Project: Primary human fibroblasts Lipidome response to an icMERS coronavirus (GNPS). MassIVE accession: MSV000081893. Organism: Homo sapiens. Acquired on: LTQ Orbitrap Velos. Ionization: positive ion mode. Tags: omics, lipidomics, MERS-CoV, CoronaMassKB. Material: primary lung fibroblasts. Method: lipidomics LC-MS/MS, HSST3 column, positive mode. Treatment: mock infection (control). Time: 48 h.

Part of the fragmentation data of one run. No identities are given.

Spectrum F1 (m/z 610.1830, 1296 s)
149.0444,17%;184.0727,10%;221.0835,24%;239.0941,15%;281.0504,12%;285.0088,27%;299.0609,22%;355.0687,100%;400.9834,10%;415.0352,9%

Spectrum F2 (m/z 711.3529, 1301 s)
103.0393,3%;140.1430,5%;184.0721,6%;255.2315,5%;283.2621,4%;369.1799,15%;443.2379,5%;597.2336,24%;653.2977,100%;678.4078,37%

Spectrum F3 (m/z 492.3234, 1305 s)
380.4272,5%;418.3304,4%;431.4205,4%;434.4152,3%;436.3169,27%;457.2053,8%;474.5184,41%;475.3968,100%;476.2662,4%;483.7357,5%

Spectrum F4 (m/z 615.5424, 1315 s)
140.0782,2%;364.3088,3%;460.4673,6%;476.4590,34%;502.4774,10%;503.4928,100%;504.6023,2%;597.5466,2%;598.5320,5%;607.0015,3%

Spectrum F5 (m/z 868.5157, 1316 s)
216.1105,29%;298.2003,18%;371.2408,100%;453.3513,34%;499.3772,40%;571.4382,17%;581.4736,44%;654.5184,65%;736.6031,18%;821.6184,36%

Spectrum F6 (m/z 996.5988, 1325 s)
216.0905,12%;298.2015,21%;499.4448,18%;581.4700,100%;699.5216,15%;742.5455,3%;782.5784,88%;783.6129,3%;821.6266,3%;864.6887,66%

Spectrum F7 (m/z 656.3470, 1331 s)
255.2233,11%;457.3113,6%;515.4897,7%;581.4131,10%;597.5154,7%;598.5295,8%;600.3434,19%;607.5032,6%;638.6090,41%;639.4776,100%

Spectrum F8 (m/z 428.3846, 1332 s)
269.3133,15%;270.2674,31%;285.1108,16%;316.3429,14%;318.9279,87%;341.1800,30%;365.4531,18%;383.4168,22%;410.3742,64%;411.3872,100%

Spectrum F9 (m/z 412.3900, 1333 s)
269.1701,10%;348.3278,65%;349.3537,44%;352.3309,16%;366.3537,13%;367.3183,9%;370.2593,8%;377.4095,8%;394.3704,71%;395.3417,100%

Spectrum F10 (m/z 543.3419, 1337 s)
283.2274,9%;430.3709,11%;483.4435,15%;485.4245,31%;497.5027,9%;508.4982,12%;511.4614,12%;525.4127,100%;526.4319,40%;534.2982,12%

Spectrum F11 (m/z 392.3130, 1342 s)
94.0263,6%;150.0885,5%;164.1042,5%;178.1198,7%;192.1354,5%;262.1772,100%;276.1929,10%;308.1961,13%;374.3023,6%;392.3136,14%

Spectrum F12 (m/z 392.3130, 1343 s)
220.1552,6%;221.1460,13%;250.1645,25%;261.2084,5%;262.1468,60%;276.2770,6%;347.3605,6%;373.6918,5%;374.2997,100%;375.2739,13%

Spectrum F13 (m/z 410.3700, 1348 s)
280.1852,8%;350.3613,12%;351.3009,9%;352.3643,74%;365.3917,8%;369.2559,8%;374.4200,12%;391.4719,18%;392.3871,100%;393.3696,27%

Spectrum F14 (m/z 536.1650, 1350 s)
116.1067,8%;149.0444,65%;167.0550,19%;221.0835,11%;223.0630,9%;281.0503,59%;299.0609,100%;344.9754,33%;359.0278,14%;415.0354,18%

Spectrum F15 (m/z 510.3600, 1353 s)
183.9922,18%;367.4068,2%;369.3802,7%;450.4157,2%;465.3704,2%;492.3976,100%;493.3900,14%

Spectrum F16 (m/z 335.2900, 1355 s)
109.0508,7%;123.1343,9%;137.0971,7%;179.2204,8%;193.1575,7%;237.2494,8%;251.2160,10%;279.3218,9%;299.2842,18%;317.3122,100%

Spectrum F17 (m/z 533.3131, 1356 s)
324.3289,43%;459.3350,18%;473.4410,33%;475.3996,28%;477.2823,23%;497.3945,48%;514.7236,25%;515.5031,100%;516.4212,44%;524.5787,19%

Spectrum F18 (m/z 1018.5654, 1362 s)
283.3427,40%;493.4140,5%;549.4260,7%;719.5044,5%;777.5779,22%;833.7003,13%;933.6138,5%;1000.8132,9%;1001.8680,100%;1010.2466,5%

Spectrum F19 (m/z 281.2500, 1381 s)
151.1290,10%;165.1687,10%;179.1466,9%;197.1707,11%;207.2012,17%;235.2318,46%;245.2144,22%;246.2384,12%;263.2394,100%;264.2317,27%

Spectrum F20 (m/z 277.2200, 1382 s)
135.0412,20%;137.1296,14%;149.0928,18%;151.0558,15%;161.0801,13%;165.0654,22%;175.1067,10%;193.1432,10%;203.1412,100%;259.1981,60%

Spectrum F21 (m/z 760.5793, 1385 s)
184.1138,58%;281.0893,12%;283.1235,11%;431.2482,9%;505.2503,19%;547.4992,12%;575.6111,13%;742.6200,10%;743.6648,100%;760.5844,10%

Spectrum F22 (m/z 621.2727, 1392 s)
396.3161,6%;508.4706,20%;509.4198,9%;565.2745,100%;566.0181,3%;612.9180,2%

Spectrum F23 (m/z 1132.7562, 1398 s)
95.0859,3%;99.0441,5%;106.8936,2%;111.0434,3%;133.0854,5%;171.1372,26%;199.1677,11%;227.1999,29%;309.2778,100%;499.2839,2%

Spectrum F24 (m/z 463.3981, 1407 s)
197.0855,3%;309.2748,25%;351.2986,100%;391.4113,5%;402.2996,3%;403.3742,3%;405.3534,9%;420.3125,4%;445.4171,27%;446.2086,11%

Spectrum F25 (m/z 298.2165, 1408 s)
142.1711,3%;184.1538,3%;191.2287,3%;238.2550,4%;253.2935,10%;256.1481,20%;263.2337,7%;265.2758,4%;280.2894,100%;281.3320,48%

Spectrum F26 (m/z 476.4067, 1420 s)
209.1451,5%;321.3295,11%;363.2960,19%;364.3090,100%;403.2779,24%;419.3071,6%;420.2492,28%;458.5093,17%;459.3798,70%;467.8355,35%

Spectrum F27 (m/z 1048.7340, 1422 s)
309.2750,45%;309.9119,3%;335.3293,4%;353.2846,7%;441.3997,6%;485.4836,3%;723.5237,4%;987.7550,3%;1030.6588,4%;1031.8197,100%

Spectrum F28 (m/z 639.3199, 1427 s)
369.2406,11%;433.2477,4%;583.3858,28%;611.4351,100%;612.2302,4%;621.3696,5%

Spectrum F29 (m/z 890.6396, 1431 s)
283.2935,55%;327.3994,2%;415.3339,5%;591.5150,3%;803.7424,4%;829.6577,2%;873.1278,12%;873.7604,100%

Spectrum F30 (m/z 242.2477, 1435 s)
152.0731,5%;182.2150,10%;183.2076,7%;196.0328,8%;197.8063,6%;200.1745,94%;206.2486,8%;214.2104,12%;224.1595,100%;225.1016,51%

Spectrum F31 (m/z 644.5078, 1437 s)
140.1067,6%;377.2529,6%;378.2602,5%;445.3150,5%;446.3180,9%;489.3773,9%;490.3850,12%;532.3831,55%;558.4429,9%;644.5075,100%

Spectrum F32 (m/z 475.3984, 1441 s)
209.1873,4%;321.3515,25%;363.3242,100%;364.3036,4%;401.4146,2%;403.4216,9%;419.2510,37%;457.4653,7%;460.4401,21%

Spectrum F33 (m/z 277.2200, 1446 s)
111.0782,9%;135.0609,12%;137.1238,9%;149.1290,13%;151.0612,22%;163.0827,18%;165.1373,20%;175.1032,100%;259.2153,39%;277.2180,98%

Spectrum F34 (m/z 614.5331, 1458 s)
133.0856,1%;140.1431,11%;427.3046,2%;460.4112,3%;475.3978,4%;484.3622,1%;501.4138,2%;502.4124,7%;596.4867,15%;614.5358,100%

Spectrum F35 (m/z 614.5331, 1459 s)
357.2312,3%;415.4232,4%;460.4917,11%;475.4780,28%;501.5206,9%;502.4938,100%;503.4775,6%;596.5787,67%;597.5580,9%;599.6763,3%

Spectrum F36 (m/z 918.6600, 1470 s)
90.0629,4%;133.0856,24%;134.0891,6%;177.1115,4%;283.2618,2%;309.2779,100%;310.2812,92%;311.2841,37%;831.5816,4%

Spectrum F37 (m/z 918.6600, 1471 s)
309.3123,19%;310.3256,18%;311.3175,8%;353.3049,2%;354.4327,3%;441.3565,3%;831.7529,3%;901.7240,100%;902.5110,3%

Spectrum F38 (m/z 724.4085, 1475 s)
637.6447,25%;661.2994,24%;664.5175,16%;675.5983,40%;689.6011,19%;690.6725,30%;692.5858,22%;705.8510,29%;706.6501,100%;707.6132,34%

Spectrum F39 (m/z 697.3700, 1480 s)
102.1275,9%;283.2624,18%;369.1795,5%;376.2562,5%;393.0867,9%;525.1790,20%;581.2402,100%;582.2473,6%;637.3024,26%;659.2861,15%

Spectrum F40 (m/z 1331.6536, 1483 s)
695.6305,69%;747.5525,73%;807.6040,57%;947.9468,45%;962.5200,69%;1246.1372,76%;1274.5490,81%;1287.7423,70%;1295.9564,100%;1314.1344,82%

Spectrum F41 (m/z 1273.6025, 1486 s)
469.1946,2%;525.3230,12%;581.3081,39%;637.3964,100%

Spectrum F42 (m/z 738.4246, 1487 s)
184.1243,12%;377.2372,11%;637.3923,100%;678.5927,17%;681.8276,16%;706.9304,11%;711.3138,16%;719.9329,12%;720.6046,56%;721.6779,35%

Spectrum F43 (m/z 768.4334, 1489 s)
309.3243,19%;627.7086,77%;637.5571,29%;659.4971,18%;708.7150,38%;709.6482,25%;733.5895,30%;736.6998,17%;750.6960,99%;751.6476,100%

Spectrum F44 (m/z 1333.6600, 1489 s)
516.3289,84%;633.4913,53%;669.6670,87%;908.6927,63%;1271.8864,50%;1274.0605,53%;1275.7108,63%;1290.8293,53%;1293.5245,100%;1297.1852,58%

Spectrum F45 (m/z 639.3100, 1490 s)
337.0233,3%;393.0858,4%;394.0889,8%;395.0912,6%;471.1219,3%;526.1825,14%;527.1848,30%;582.2448,20%;583.2478,100%;639.3105,16%

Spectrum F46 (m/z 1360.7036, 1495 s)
285.3431,38%;723.7668,37%;1079.5815,55%;1091.0565,40%;1099.6749,53%;1147.8876,43%;1213.2172,100%;1288.4916,41%;1324.3920,38%;1343.0687,73%

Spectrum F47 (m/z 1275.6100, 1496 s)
470.1734,3%;525.3276,13%;526.3186,10%;527.2990,5%;581.3314,29%;582.3423,37%;583.3688,16%;637.3976,58%;638.4067,100%;639.4745,56%

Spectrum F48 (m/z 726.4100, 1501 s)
627.7095,27%;637.4773,100%;666.4113,39%;677.6376,43%;692.6797,55%;694.6383,27%;699.3574,63%;707.7760,26%;708.7264,53%;709.6768,72%

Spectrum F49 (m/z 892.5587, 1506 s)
184.0727,4%;256.2628,13%;393.0848,5%;525.1781,19%;581.2403,100%;637.3029,33%

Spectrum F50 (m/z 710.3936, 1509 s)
283.2628,21%;487.3776,4%;525.5031,2%;637.3555,19%;675.5234,2%;692.6812,11%;693.5717,100%;694.2148,2%;701.0758,4%

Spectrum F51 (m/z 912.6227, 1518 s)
199.0745,2%;227.1320,80%;309.2403,23%;359.1423,3%;431.3164,2%;475.3739,2%;487.4177,4%;531.4814,3%;895.6505,100%;896.7136,2%

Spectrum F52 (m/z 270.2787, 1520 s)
158.1036,21%;172.1801,2%;186.2154,4%;200.1578,2%;234.1733,7%;235.0988,2%;238.2861,2%;252.1884,40%;253.1857,6%;270.2748,100%

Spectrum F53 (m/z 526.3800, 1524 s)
184.0858,14%;185.0995,7%;186.0892,3%;469.2115,9%;470.2246,37%;506.5289,3%;507.5215,29%;508.4831,100%;509.4633,8%

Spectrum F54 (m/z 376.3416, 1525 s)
83.0748,10%;85.1046,7%;95.0657,5%;111.1057,5%;113.0433,29%;131.0554,100%;191.2265,4%;275.2815,5%;293.2884,5%;358.3455,19%

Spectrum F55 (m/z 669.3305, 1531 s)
181.0254,17%;245.0928,8%;283.1084,11%;313.1189,29%;369.1816,100%;383.1971,3%;501.1417,4%;557.2047,52%;613.2672,99%;669.3295,48%

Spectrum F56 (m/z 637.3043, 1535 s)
337.0229,6%;393.0854,15%;469.1163,4%;525.1788,38%;581.2405,100%;637.3029,14%

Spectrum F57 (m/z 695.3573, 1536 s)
102.1274,14%;106.8913,6%;184.0728,100%;309.2767,13%;310.2812,17%;311.2866,14%;525.1643,7%;581.2358,5%;635.2897,18%;656.5681,5%

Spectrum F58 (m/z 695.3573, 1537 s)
310.3595,22%;608.5934,15%;635.5806,44%;637.6509,21%;639.4792,22%;662.6970,15%;676.7006,22%;677.6227,100%;678.6657,43%;686.9567,30%

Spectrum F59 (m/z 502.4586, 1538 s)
140.0453,5%;251.2076,3%;363.3233,46%;389.3949,7%;390.3596,100%;391.2648,2%;484.4427,3%;485.4127,6%

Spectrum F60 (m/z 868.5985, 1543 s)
199.1823,6%;227.2045,100%;228.0077,6%;309.3685,16%;431.3398,5%;487.4692,6%;683.7751,5%;783.8375,5%;850.2574,5%;851.6851,100%

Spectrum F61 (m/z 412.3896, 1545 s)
231.2158,15%;255.2627,18%;269.3045,19%;287.1592,18%;350.3816,30%;357.3289,50%;367.2433,47%;394.4443,24%;395.3656,100%;396.3831,20%

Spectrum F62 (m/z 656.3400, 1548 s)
400.3564,5%;502.5964,9%;542.6508,5%;543.5457,18%;544.5919,8%;597.5745,5%;598.7561,8%;600.3976,7%;638.5786,28%;639.4501,100%

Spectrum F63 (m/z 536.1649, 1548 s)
149.0444,56%;167.0550,16%;221.0835,11%;223.0628,10%;281.0504,61%;299.0610,100%;341.0170,8%;344.9753,24%;359.0275,15%;415.0355,39%

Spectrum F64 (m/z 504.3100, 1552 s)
363.3688,16%;364.3543,40%;365.3995,6%;390.3929,40%;391.3665,100%;392.3614,16%;443.2944,85%;444.0772,3%;461.2972,74%;486.3685,18%

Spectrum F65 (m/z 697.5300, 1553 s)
309.2932,27%;310.2535,23%;637.4915,3%;678.8999,4%;679.6819,40%;680.5854,100%;681.2732,3%

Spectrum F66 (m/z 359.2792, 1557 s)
233.0255,30%;247.2728,19%;275.2577,27%;299.3145,23%;301.2245,19%;303.1652,30%;313.3159,12%;340.7195,41%;341.3320,100%;342.2558,21%

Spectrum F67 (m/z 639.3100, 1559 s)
338.0263,3%;393.0856,4%;394.0887,8%;395.0906,7%;471.1214,3%;526.1822,14%;527.1847,30%;582.2443,21%;583.2476,100%;639.3108,18%

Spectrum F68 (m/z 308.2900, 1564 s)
111.0156,19%;164.1213,15%;178.1728,14%;180.1924,15%;192.1836,26%;194.1986,23%;206.2383,29%;220.2662,29%;234.2149,25%;290.2589,100%

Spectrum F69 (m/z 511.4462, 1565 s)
256.2076,17%;269.3032,9%;437.4165,9%;451.3932,17%;453.3292,19%;455.2391,13%;479.5228,25%;493.3931,100%;494.3981,31%;502.8377,11%

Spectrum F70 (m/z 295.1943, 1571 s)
95.0729,8%;97.0998,12%;109.0785,9%;111.0531,9%;137.1422,10%;151.1291,16%;165.1766,12%;179.1439,8%;249.2495,12%;277.2997,100%

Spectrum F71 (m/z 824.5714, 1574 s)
171.1161,21%;199.1855,5%;227.1715,100%;309.2796,6%;431.3069,5%;487.3823,5%;526.3641,6%;765.6422,5%;806.7305,11%;807.6498,62%

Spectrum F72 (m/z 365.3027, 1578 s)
97.0416,8%;123.0725,8%;252.1703,6%;253.1158,44%;305.3447,6%;307.2735,11%;309.2577,17%;347.3438,100%;348.3308,13%;350.2599,6%

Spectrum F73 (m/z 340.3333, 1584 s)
267.2640,100%;267.9115,8%;280.3091,41%;281.2368,4%;295.3671,4%;298.3208,34%;304.2666,4%;312.3588,96%;322.3160,67%;323.2455,9%

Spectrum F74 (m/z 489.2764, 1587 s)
359.1541,6%;415.2591,13%;433.2707,100%;434.0294,4%;471.3501,29%

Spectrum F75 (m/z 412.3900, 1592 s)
99.1243,10%;155.0916,8%;352.3909,14%;354.4070,8%;371.3221,8%;376.4307,9%;377.4016,9%;393.4558,12%;394.4311,100%;395.3769,43%

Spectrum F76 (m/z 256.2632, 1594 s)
144.1808,6%;172.1779,6%;195.2135,5%;196.1548,38%;197.2250,7%;220.1762,18%;228.2554,13%;238.1685,100%;239.1644,50%;240.1231,5%

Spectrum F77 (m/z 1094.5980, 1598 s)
341.2305,9%;493.4259,41%;625.5283,39%;777.4543,100%;909.7191,69%;1018.1538,2%;1050.8971,4%;1058.8918,3%;1076.9301,4%;1077.8657,6%

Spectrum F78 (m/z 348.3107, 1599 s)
133.0787,14%;151.0182,57%;152.1084,23%;165.1661,11%;264.2890,9%;286.3571,16%;292.3065,7%;313.2581,27%;330.2903,100%;331.2778,76%

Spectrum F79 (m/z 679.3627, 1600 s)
184.0244,100%;184.9464,11%;309.2542,11%;567.4568,29%;619.5728,10%;621.3581,35%;647.6094,17%;660.7252,10%;661.6560,71%;662.5639,30%

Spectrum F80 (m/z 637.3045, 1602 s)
337.0228,6%;393.0852,15%;469.1160,4%;525.1787,37%;581.2405,100%;637.3029,15%

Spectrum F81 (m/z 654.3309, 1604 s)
283.2736,2%;310.3222,2%;486.5020,3%;501.4664,4%;542.5667,9%;580.4866,2%;596.6695,2%;598.4301,4%;636.5512,12%;637.4005,100%

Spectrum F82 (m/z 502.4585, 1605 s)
140.1216,5%;251.2482,2%;363.4044,42%;389.4297,9%;390.4143,100%;391.4556,3%;484.4966,9%;485.4796,14%

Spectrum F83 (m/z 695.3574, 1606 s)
325.2778,21%;371.4015,26%;608.5801,25%;621.5928,48%;635.5179,38%;636.6495,22%;637.5787,27%;639.5011,21%;676.5664,26%;677.5534,100%

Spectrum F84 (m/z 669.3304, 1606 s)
181.0255,48%;245.0931,12%;283.1086,8%;301.1556,20%;313.1193,23%;369.1817,100%;501.1427,10%;557.2052,39%;613.2678,48%;669.3299,7%

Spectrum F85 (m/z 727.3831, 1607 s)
102.1273,2%;184.0726,11%;301.1538,2%;369.1816,27%;544.4020,3%;557.2042,10%;613.2668,87%;643.2902,23%;669.3297,100%

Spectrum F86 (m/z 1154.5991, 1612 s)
939.8456,45%;940.7833,100%;961.8141,52%;1022.6899,49%;1050.5317,68%;1067.7711,90%;1108.7485,50%;1123.1101,46%;1136.7732,83%;1137.8838,77%

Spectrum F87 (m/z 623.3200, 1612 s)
434.1563,1%;435.1587,1%;565.2446,1%;566.2496,7%;567.2529,12%;623.3147,100%

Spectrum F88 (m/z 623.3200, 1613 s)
565.3523,7%;566.3672,69%;567.3435,100%;568.1794,3%;605.5264,2%

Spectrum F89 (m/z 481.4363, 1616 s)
393.3889,11%;407.4078,7%;421.3604,21%;423.4486,9%;425.3299,10%;445.4784,14%;449.4697,12%;463.4556,100%;464.3649,12%;481.4326,54%

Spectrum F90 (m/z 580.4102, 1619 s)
376.3120,3%;478.4177,2%;496.4428,100%;524.4443,22%;525.2853,11%;562.4927,2%

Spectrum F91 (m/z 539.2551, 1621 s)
107.0490,40%;117.0697,4%;131.0490,4%;131.0853,12%;133.0646,4%;145.0646,4%;159.0802,100%;175.0150,25%;184.0730,4%;231.0775,12%

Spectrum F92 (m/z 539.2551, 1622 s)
131.0175,3%;159.0552,35%;174.9867,11%;231.0679,28%;253.1343,16%;483.2578,100%;483.8892,3%;506.1291,7%;520.4862,8%;521.9745,31%

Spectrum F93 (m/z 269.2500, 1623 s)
149.1883,2%;171.1450,4%;185.1569,8%;213.1915,6%;233.2890,29%;251.3041,100%

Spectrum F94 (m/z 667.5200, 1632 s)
184.0726,18%;229.1419,3%;309.2769,3%;496.3514,29%;524.3475,7%;543.4046,5%;562.4040,4%;580.4089,100%;622.3084,8%;667.5167,31%

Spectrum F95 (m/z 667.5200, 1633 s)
580.5072,100%;593.5357,2%;607.6076,3%;609.5286,5%;611.4814,3%;622.4496,7%;635.6181,3%;649.5705,10%;650.4875,4%;659.2067,2%

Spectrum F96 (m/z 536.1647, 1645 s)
149.0444,58%;167.0549,17%;221.0834,11%;223.0629,10%;281.0504,60%;299.0609,100%;341.0167,8%;344.9752,26%;359.0275,16%;415.0354,39%

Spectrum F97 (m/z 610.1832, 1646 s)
149.0443,45%;221.0833,53%;239.0938,33%;281.0502,27%;285.0087,98%;299.0607,48%;344.9749,14%;355.0684,100%;400.9832,23%;418.9939,18%

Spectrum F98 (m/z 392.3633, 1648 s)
113.1395,8%;149.0287,19%;252.2021,7%;279.1997,15%;280.2547,27%;308.2480,9%;336.3449,6%;337.2939,6%;374.3637,100%;375.3720,18%

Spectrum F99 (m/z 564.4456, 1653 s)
282.3016,2%;283.2655,3%;309.2962,17%;546.8271,10%;547.5075,100%

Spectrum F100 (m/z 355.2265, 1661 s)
95.0854,3%;109.1009,3%;123.1168,2%;285.0089,13%;295.2987,2%;299.1630,3%;312.3253,6%;326.3408,100%;327.3445,37%;355.2259,49%

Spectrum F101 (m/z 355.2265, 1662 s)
267.1002,8%;281.3181,5%;295.2359,11%;299.1937,100%;311.3541,4%;319.3771,10%;327.3990,45%;336.3906,17%;337.3527,52%;338.2960,6%

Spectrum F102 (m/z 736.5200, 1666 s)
171.0628,37%;227.1357,100%;371.2516,6%;551.5464,6%;654.4824,47%;677.4746,5%;678.6239,8%;701.6251,5%;718.9603,34%;719.6104,89%

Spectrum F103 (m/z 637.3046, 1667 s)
337.0227,6%;393.0853,15%;469.1157,4%;525.1785,37%;581.2402,100%;637.3011,14%

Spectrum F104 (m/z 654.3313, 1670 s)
542.5919,7%;581.5671,4%;596.4495,32%;598.4145,4%;622.1046,5%;629.6210,4%;636.6902,23%;637.3933,100%;638.4486,7%;645.5396,4%

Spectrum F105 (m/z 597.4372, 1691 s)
219.2363,13%;283.2980,14%;284.3547,10%;537.3740,7%;539.4547,12%;541.4292,9%;565.6706,5%;572.6712,9%;579.4810,100%;580.5846,69%

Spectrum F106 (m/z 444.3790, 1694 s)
313.3621,8%;324.3488,7%;356.2558,6%;359.1688,14%;385.4277,8%;388.3415,17%;399.3286,7%;409.3456,16%;426.3848,100%;427.3374,73%

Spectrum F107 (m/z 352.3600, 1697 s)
198.1676,55%;212.2328,63%;226.2261,82%;240.2574,94%;254.2737,99%;268.2946,100%;282.2660,88%;296.2950,66%;320.3750,64%;334.3665,86%

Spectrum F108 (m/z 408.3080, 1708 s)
220.1942,18%;221.1763,84%;222.1405,21%;249.1631,32%;250.1776,100%;266.1952,77%;362.3600,72%;389.4229,26%;390.3915,30%;406.3647,40%

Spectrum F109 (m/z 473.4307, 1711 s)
385.2780,9%;415.3597,12%;417.2891,82%;418.3011,10%;427.4200,10%;437.4394,9%;441.3628,14%;445.5426,10%;455.4241,100%;456.4338,57%

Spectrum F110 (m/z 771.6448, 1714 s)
659.7070,19%;686.3481,17%;687.7150,14%;711.0469,18%;711.7365,36%;712.7454,41%;713.7424,24%;735.5405,21%;753.6823,100%;754.6893,44%

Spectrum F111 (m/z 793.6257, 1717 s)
590.3866,22%;606.9116,26%;607.6932,21%;608.6243,100%;705.7191,30%;733.6891,72%;735.4639,24%;761.7097,21%;775.6483,88%;776.6643,42%

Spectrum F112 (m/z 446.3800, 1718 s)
297.3034,12%;345.3645,8%;346.2796,20%;390.3442,11%;411.3508,8%;418.3940,8%;428.3570,60%;429.3258,44%;430.2110,100%;437.8639,39%

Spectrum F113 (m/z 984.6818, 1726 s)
199.1976,24%;227.1470,100%;243.1715,3%;331.3497,5%;359.2948,5%;459.3376,5%;503.3065,3%;903.4037,4%;966.6901,5%;967.7338,56%

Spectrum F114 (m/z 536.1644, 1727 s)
149.0445,51%;167.0550,16%;221.0835,11%;223.0629,9%;281.0506,60%;299.0611,100%;341.0170,9%;344.9755,20%;359.0277,15%;415.0355,47%

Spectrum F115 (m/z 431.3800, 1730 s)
98.9839,100%;123.0802,4%;208.9524,32%;210.9492,16%;311.2934,11%;312.2968,39%;320.9178,6%;343.0139,4%;361.0243,10%;413.0747,4%

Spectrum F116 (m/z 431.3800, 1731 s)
173.1379,12%;209.0106,16%;244.1475,52%;311.3680,14%;312.3697,34%;318.9669,34%;320.9708,67%;343.0707,21%;403.3794,27%;413.3785,100%

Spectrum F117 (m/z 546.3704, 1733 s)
278.1660,5%;459.3371,14%;487.3562,14%;488.4086,5%;510.5580,9%;511.5114,6%;527.6631,16%;528.5472,35%;529.4312,100%;538.0322,5%

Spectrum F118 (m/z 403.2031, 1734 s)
291.1866,5%;329.0998,4%;347.1711,100%;348.0620,2%;384.3524,2%;385.3411,12%
